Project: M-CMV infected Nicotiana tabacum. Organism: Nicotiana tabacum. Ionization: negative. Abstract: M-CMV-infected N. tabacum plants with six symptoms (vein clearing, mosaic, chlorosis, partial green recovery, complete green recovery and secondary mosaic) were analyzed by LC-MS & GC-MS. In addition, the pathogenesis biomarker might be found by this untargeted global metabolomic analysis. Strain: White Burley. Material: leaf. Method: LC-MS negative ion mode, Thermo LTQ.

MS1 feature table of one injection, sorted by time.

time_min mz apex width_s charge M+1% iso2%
5.51 141.0 8.5e2 3 - - -
5.52 547.1 2.6e3 3 - - -
5.52 399.2 2.4e3 2 - - -
5.52 823.4 1.5e3 2 - - -
5.52 812.9 1.2e3 7 - - -
5.52 391.3 1.1e3 9 - - -
5.52 197.2 9.4e2 6 - - -
5.53 487.4 3.9e3 2 - - -
5.53 393.5 2.5e3 4 - - -
5.53 655.0 2.1e3 4 - - -
5.53 478.6 1.7e3 6 - - -
5.53 549.2 1.2e3 4 - - -
5.53 379.2 7.4e2 2 - - -
5.53 538.6 4.6e3 14 - - -
5.53 828.2 3.6e3 5 - - -
5.53 839.7 3.5e3 1 - - -
5.53 880.5 2.7e3 11 - - -
5.53 877.9 2.4e3 7 - - -
5.53 466.7 2.3e3 3 - - -
5.53 827.0 2.2e3 7 - - -
5.53 863.5 2.2e3 4 - - -
5.53 854.6 2.2e3 3 - - -
5.53 911.3 2.1e3 7 - - -
5.53 429.0 2.0e3 3 - - -
5.53 808.7 1.9e3 4 - - -
5.53 505.5 1.7e3 7 - - -
5.53 728.8 1.7e3 5 - - -
5.53 690.7 1.3e3 11 - - -
5.53 635.5 9.5e2 2 - - -
5.53 649.7 9.5e2 3 - - -
5.54 829.5 2.6e3 3 - - -
5.54 892.4 1.8e3 2 - - -
5.54 929.5 1.6e3 2 - - -
5.54 543.4 1.6e3 3 - - -
5.54 694.8 1.5e3 7 - - -
5.54 955.6 1.1e3 3 - - -
5.55 667.6 4.0e3 5 1 61 -
5.55 944.0 1.9e3 3 - - -
5.55 704.4 1.6e3 4 - - -
5.55 746.8 1.6e3 4 - - -
5.55 616.6 6.8e2 3 - - -
5.55 915.7 2.6e3 3 - - -
5.55 725.6 2.5e3 2 - - -
5.55 617.8 1.6e3 2 - - -
5.55 903.6 1.6e3 3 - - -
5.55 931.2 1.3e3 2 - - -
5.56 420.6 3.9e3 3 - - -
5.56 814.2 3.8e3 2 - - -
5.56 741.7 3.8e3 3 - - -
5.56 796.8 3.5e3 7 - - -
5.56 770.4 2.6e3 3 - - -
5.56 787.7 2.5e3 10 - - -
5.56 557.4 2.5e3 3 - - -
5.56 599.6 1.7e3 5 - - -
5.56 231.2 1.7e3 5 - - -
5.56 850.5 1.6e3 4 - - -
5.56 735.5 1.4e3 3 - - -
5.56 85.0 1.3e3 54 - - -
5.57 872.4 4.5e3 4 - - -
5.57 807.4 3.3e3 3 - - -
5.57 523.5 3.2e3 6 - - -
5.57 772.5 2.7e3 4 - - -
5.57 946.6 2.5e3 2 1 38 -
5.57 919.7 2.5e3 1 - - -
5.57 971.4 1.4e3 3 - - -
5.57 783.6 1.1e3 3 - - -
5.57 451.4 9.9e2 3 - - -
5.57 249.3 3.0e3 8 - - -
5.57 828.5 2.6e3 2 - - -
5.57 713.6 1.7e3 13 - - -
5.57 849.6 1.7e3 5 - - -
5.57 746.5 1.2e3 3 - - -
5.58 707.8 1.8e3 4 - - -
5.58 399.6 1.8e3 8 - - -
5.58 233.2 1.5e3 3 - - -
5.58 189.2 1.2e3 7 - - -
5.58 527.6 8.1e2 3 - - -
5.59 789.0 3.8e3 6 - - -
5.59 326.5 3.5e3 3 - - -
5.59 731.0 3.4e3 6 - - -
5.59 827.8 3.3e3 4 - - -
5.59 838.1 2.7e3 7 - - -
5.59 152.1 1.8e3 12 - - -
5.59 201.3 1.0e3 2 - - -
5.60 613.2 3.9e3 3 1 56 -
5.60 854.7 2.0e3 3 - - -
5.60 990.7 1.5e3 3 - - -
5.60 827.4 1.4e3 5 - - -
5.60 138.1 3.1e3 12 - - -
5.60 942.0 2.6e3 20 - - -
5.60 685.1 2.3e3 4 - - -
5.60 623.7 8.0e2 4 - - -
5.61 536.8 3.1e3 3 - - -
5.61 429.2 2.5e3 4 - - -
5.61 695.8 2.1e3 9 - - -
5.61 127.1 1.8e3 14 - - -
5.61 491.5 1.5e3 8 - - -
5.61 386.9 1.4e3 4 - - -
5.61 782.7 1.4e3 4 - - -
5.61 130.1 1.3e3 7 - - -
5.62 765.7 4.2e3 6 - - -
5.62 636.9 3.6e3 3 - - -
5.62 593.3 3.4e3 2 - - -
5.62 878.6 2.8e3 8 - - -
5.62 591.5 2.3e3 4 - - -
5.62 753.6 2.2e3 7 - - -
5.62 852.5 2.1e3 3 - - -
5.62 553.4 1.9e3 2 - - -
5.62 897.3 1.8e3 7 - - -
5.62 891.7 1.7e3 5 - - -
5.62 951.0 1.4e3 4 - - -
5.62 850.9 1.3e3 9 - - -
5.63 709.5 4.4e3 7 - - -
5.63 172.4 3.2e3 5 - - -
5.63 369.5 2.8e3 10 - - -
5.63 707.5 2.5e3 7 - - -
5.63 457.6 2.3e3 2 - - -
5.63 177.2 1.4e3 8 - - -
5.63 671.6 1.1e3 2 - - -
5.63 793.5 4.7e3 9 - - -
5.63 341.5 3.9e3 3 - - -
5.63 443.4 3.8e3 4 - - -
5.63 853.3 3.4e3 6 - - -
5.63 395.3 2.6e3 3 - - -
5.63 877.6 2.5e3 7 - - -
5.63 539.7 2.4e3 15 1 55 -
5.63 563.6 2.3e3 11 - - -
5.63 983.1 1.3e3 4 - - -
5.64 263.4 4.1e3 3 1 20 -
5.64 354.1 4.1e3 4 - - -
5.64 864.4 4.0e3 6 - - -
5.64 615.5 3.3e3 4 - - -
5.64 361.5 2.3e3 10 - - -
5.64 771.7 2.1e3 7 - - -
5.64 685.5 1.7e3 4 - - -
5.64 483.4 1.6e3 4 - - -
5.64 633.2 1.4e3 7 - - -
5.64 649.8 1.4e3 5 - - -
5.64 969.4 1.2e3 4 - - -
5.64 706.4 1.0e3 3 - - -
5.65 360.5 3.9e3 18 - - -
5.65 400.4 3.0e3 5 - - -
5.65 399.1 3.0e3 8 - - -
5.65 363.5 2.8e3 2 - - -
5.65 617.5 2.8e3 3 - - -
5.65 665.8 2.7e3 7 - - -
5.65 439.5 2.0e3 7 - - -
5.65 694.5 1.8e3 3 - - -
5.65 391.3 1.6e3 6 - - -
5.65 521.6 1.4e3 23 - - -
5.65 756.7 1.3e3 8 - - -
5.65 164.2 4.3e3 33 - - -
5.65 866.7 4.2e3 2 - - -
5.65 732.7 4.1e3 12 - - -
5.65 816.6 4.0e3 5 - - -
5.65 431.4 2.4e3 8 - - -
5.65 783.9 2.0e3 4 - - -
5.65 851.7 1.8e3 5 - - -
5.65 490.4 1.8e3 2 - - -
5.65 463.5 1.5e3 6 - - -
5.65 607.4 1.4e3 2 - - -
5.65 180.3 1.2e3 3 - - -
5.66 865.6 4.5e3 9 - - -
5.66 307.5 3.4e3 3 - - -
5.66 134.1 2.8e3 5 - - -
5.66 421.5 2.7e3 3 - - -
5.66 781.7 2.4e3 7 - - -
5.66 651.9 2.4e3 5 - - -
5.66 887.2 2.2e3 4 - - -
5.66 736.4 1.9e3 4 - - -
5.66 944.8 1.8e3 4 - - -
5.66 315.3 1.7e3 6 - - -
5.66 211.2 1.4e3 5 - - -
5.66 551.5 1.4e3 8 - - -
5.66 740.7 1.3e3 3 - - -
5.66 390.2 1.3e3 9 - - -
5.66 540.9 1.2e3 3 - - -
5.67 549.5 1.8e3 13 - - -
5.67 392.2 1.6e3 9 - - -
5.67 892.2 1.4e3 3 - - -
5.67 629.3 1.2e3 3 - - -
5.67 890.9 1.1e3 4 - - -
5.68 678.6 2.8e3 2 - - -
5.68 715.7 2.4e3 7 - - -
5.68 942.9 2.0e3 5 - - -
5.68 598.5 1.6e3 3 - - -
5.68 986.6 1.5e3 2 - - -
5.68 610.7 1.4e3 9 - - -
5.68 120.0 1.2e3 7 - - -
5.68 685.8 1.2e3 5 - - -
5.68 524.6 1.1e3 10 - - -
5.68 380.0 4.5e3 5 - - -
5.68 662.8 4.5e3 17 - - -
5.68 670.8 2.8e3 6 - - -
5.68 827.0 2.5e3 5 - - -
5.68 627.3 2.1e3 2 - - -
5.68 691.6 1.1e3 3 - - -
5.68 927.4 9.8e2 5 - - -
5.69 314.6 3.7e3 2 - - -
5.69 809.4 3.0e3 10 - - -
5.69 393.4 2.1e3 3 - - -
5.69 529.6 1.9e3 13 - - -
5.69 535.5 1.8e3 8 - - -
5.69 225.2 1.6e3 6 - - -
5.69 971.6 1.6e3 3 - - -
5.69 550.5 1.4e3 3 - - -
5.69 948.7 1.3e3 7 - - -
5.70 395.6 3.1e3 5 - - -
5.70 547.5 2.8e3 9 - - -
5.70 689.0 2.7e3 4 - - -
5.70 724.6 2.5e3 4 - - -
5.70 109.0 2.4e3 12 - - -
5.70 955.6 1.8e3 2 - - -
5.70 434.5 1.7e3 10 - - -
5.70 567.7 1.6e3 4 - - -
5.70 928.2 1.3e3 3 - - -
5.70 900.7 1.3e3 7 - - -
5.70 951.3 1.2e3 3 - - -
5.70 85.0 1.1e3 4 - - -
5.70 583.4 9.2e2 3 - - -
5.70 692.7 8.0e2 3 - - -
5.71 653.7 4.1e3 3 - - -
5.71 802.6 3.6e3 6 - - -
5.71 355.2 3.6e3 5 - - -
5.71 855.3 3.5e3 14 - - -
5.71 795.5 3.4e3 10 - - -
5.71 671.7 3.0e3 4 - - -
5.71 420.6 2.7e3 4 - - -
5.71 505.5 2.3e3 7 - - -
5.71 852.4 2.0e3 4 - - -
5.71 690.2 1.9e3 3 - - -
5.71 553.3 1.7e3 5 - - -
5.71 715.0 1.7e3 5 - - -
5.71 577.8 1.4e3 4 - - -
5.71 921.5 1.3e3 7 - - -
5.71 607.6 1.2e3 2 - - -
5.71 141.0 1.1e3 5 - - -
5.71 917.4 1.0e3 5 - - -
5.71 946.1 9.3e2 3 - - -
5.71 163.2 2.7e3 12 - - -
5.71 734.7 2.3e3 16 - - -
5.71 811.5 2.1e3 5 - - -
5.71 424.5 1.8e3 5 - - -
5.71 376.3 1.7e3 18 - - -
5.71 181.2 1.4e3 13 - - -
5.71 493.5 1.3e3 2 - - -
5.71 915.5 1.2e3 4 - - -
5.71 628.6 1.2e3 8 - - -
5.71 180.1 1.0e3 5 - - -
5.72 328.7 4.2e3 2 - - -
5.72 489.3 2.5e3 4 - - -
5.72 887.7 2.2e3 5 - - -
5.72 264.4 2.2e3 5 - - -
5.72 189.2 2.1e3 2 - - -
5.72 591.7 1.5e3 11 - - -
5.73 794.5 4.0e3 9 - - -
5.73 810.5 2.1e3 8 - - -
5.73 738.7 2.0e3 7 - - -
5.73 174.1 1.3e3 9 - - -
5.73 116.0 1.1e3 9 - - -
5.73 976.8 1.1e3 3 - - -
5.74 669.6 3.3e3 2 - - -
5.74 933.8 3.3e3 2 - - -
5.74 515.4 2.9e3 3 - - -
5.74 634.7 2.5e3 5 - - -
5.74 525.6 2.2e3 4 - - -
5.74 889.9 1.8e3 3 - - -
5.74 912.2 1.7e3 6 - - -
5.74 225.2 1.3e3 4 - - -
5.74 627.7 1.3e3 8 - - -
5.74 644.7 4.6e3 13 - - -
5.74 649.7 4.6e3 2 - - -
5.74 351.3 4.4e3 2 - - -
5.74 415.4 4.2e3 4 - - -
5.74 877.9 3.9e3 3 - - -
5.74 709.8 3.7e3 7 - - -
5.74 778.6 3.2e3 2 - - -
5.74 953.1 2.9e3 2 - - -
5.74 936.6 2.7e3 3 - - -
5.74 439.5 2.2e3 2 - - -
5.74 755.7 2.1e3 4 - - -
5.74 383.5 1.7e3 10 - - -
5.74 641.6 1.6e3 11 - - -
5.74 391.3 1.4e3 3 - - -
5.74 487.6 1.0e3 13 - - -
5.75 934.5 3.7e3 3 - - -
5.75 879.9 2.4e3 2 - - -
5.75 739.6 1.9e3 3 - - -
5.75 621.8 1.8e3 3 - - -
5.75 849.6 1.5e3 3 - - -
5.75 619.7 1.4e3 4 - - -
5.75 754.7 1.3e3 4 - - -
5.75 545.6 1.1e3 7 - - -
5.75 170.3 9.6e2 3 - - -
5.75 441.3 9.3e2 3 - - -
5.76 433.5 4.5e3 3 - - -
5.76 699.6 3.5e3 7 - - -
5.76 387.5 3.4e3 2 - - -
5.76 683.6 3.1e3 3 - - -
5.76 658.6 2.9e3 3 - - -
5.76 901.7 2.8e3 7 - - -
5.76 974.4 1.8e3 3 - - -
5.76 211.3 1.5e3 3 - - -
5.76 308.5 1.2e3 2 - - -
5.76 797.8 4.6e3 5 1 37 -
5.76 993.9 2.4e3 3 - - -
5.76 944.0 1.8e3 9 - - -
5.76 368.4 1.3e3 6 - - -
5.77 823.4 4.5e3 6 - - -
5.77 827.3 4.2e3 11 - - -
5.77 602.5 2.7e3 3 - - -
5.77 710.7 2.7e3 6 1 70 -
5.77 506.6 2.3e3 3 - - -
5.77 797.5 2.3e3 9 1 73 -
5.77 541.6 1.2e3 5 - - -
5.78 773.1 3.7e3 5 - - -
5.78 903.8 2.0e3 6 - - -
5.78 616.4 1.8e3 2 - - -
5.78 898.1 1.5e3 8 - - -
5.79 853.6 3.3e3 4 - - -
5.79 596.5 2.3e3 20 - - -
5.79 615.5 2.2e3 5 - - -
5.79 144.3 1.6e3 4 - - -
5.79 235.3 1.0e3 4 - - -
5.79 544.3 3.5e3 1 - - -
5.79 545.4 3.0e3 2 - - -
5.79 780.7 2.8e3 3 - - -
5.79 381.3 2.7e3 4 - - -
5.79 523.6 2.7e3 3 - - -
5.79 597.6 2.5e3 2 - - -
5.79 800.7 2.3e3 4 - - -
5.79 539.6 2.3e3 4 - - -
5.79 631.1 2.2e3 3 - - -
5.79 927.8 2.1e3 8 - - -
5.79 587.6 2.0e3 3 - - -
5.79 625.5 1.7e3 5 - - -
5.79 810.2 1.7e3 2 - - -
5.79 497.5 1.5e3 7 - - -
5.79 195.1 6.9e2 4 - - -
5.80 350.5 4.6e3 2 - - -
5.80 679.5 3.4e3 4 - - -
5.80 233.3 3.1e3 2 - - -
5.80 865.4 2.7e3 4 - - -
5.80 515.4 2.5e3 2 - - -
5.80 443.5 1.2e3 2 - - -
5.80 291.4 9.9e2 4 - - -
5.80 412.2 9.7e2 3 - - -
5.80 201.3 9.4e2 3 - - -
5.80 422.4 8.3e2 5 - - -
5.81 478.5 2.2e3 3 - - -
5.81 933.5 1.6e3 15 - - -
5.81 314.3 1.4e3 4 - - -
5.81 385.5 1.3e3 3 - - -
5.81 267.4 1.1e3 3 - - -
5.82 867.4 4.7e3 9 - - -
5.82 866.4 3.6e3 3 - - -
5.82 652.1 3.0e3 4 - - -
5.82 788.2 2.7e3 3 - - -
5.82 205.3 2.1e3 4 - - -
5.82 425.4 1.8e3 4 - - -
5.82 851.9 1.8e3 2 - - -
5.82 550.6 1.6e3 4 - - -
5.82 611.5 1.6e3 7 - - -
5.82 734.8 1.5e3 4 - - -
5.82 315.4 1.2e3 3 - - -
5.82 337.5 1.1e3 4 - - -
5.82 575.6 9.5e2 3 - - -
5.82 299.5 9.4e2 3 - - -
5.82 309.4 4.6e3 2 - - -
5.82 813.9 4.1e3 2 1 81 -
5.82 106.2 4.1e3 2 - - -
5.82 935.6 3.8e3 3 - - -
5.82 683.8 3.0e3 16 1 69 -
5.82 711.9 1.8e3 3 - - -
5.82 928.8 1.4e3 4 - - -
5.82 535.5 1.0e3 4 - - -
5.83 894.3 4.1e3 3 - - -
5.83 916.4 3.6e3 3 - - -
5.83 349.4 2.5e3 3 - - -
5.83 429.1 2.5e3 5 - - -
5.83 915.4 1.9e3 1 - - -
5.83 270.5 1.9e3 7 - - -
5.83 957.0 1.9e3 2 - - -
5.83 934.3 1.8e3 4 - - -
5.83 614.3 1.2e3 5 - - -
5.83 963.7 1.2e3 7 - - -
5.83 168.1 1.1e3 12 - - -
5.84 917.5 4.7e3 4 - - -
5.84 973.2 3.1e3 4 - - -
5.84 878.8 2.5e3 8 - - -
5.84 643.9 2.0e3 3 - - -
5.84 607.6 1.7e3 3 - - -
5.84 708.5 1.6e3 2 - - -
5.84 492.6 1.3e3 3 - - -
5.84 250.4 1.3e3 9 - - -
5.84 926.5 1.3e3 6 - - -
5.84 937.5 1.3e3 6 - - -
5.84 521.4 1.2e3 5 - - -
5.84 959.1 1.2e3 3 - - -
5.84 197.3 9.6e2 4 - - -
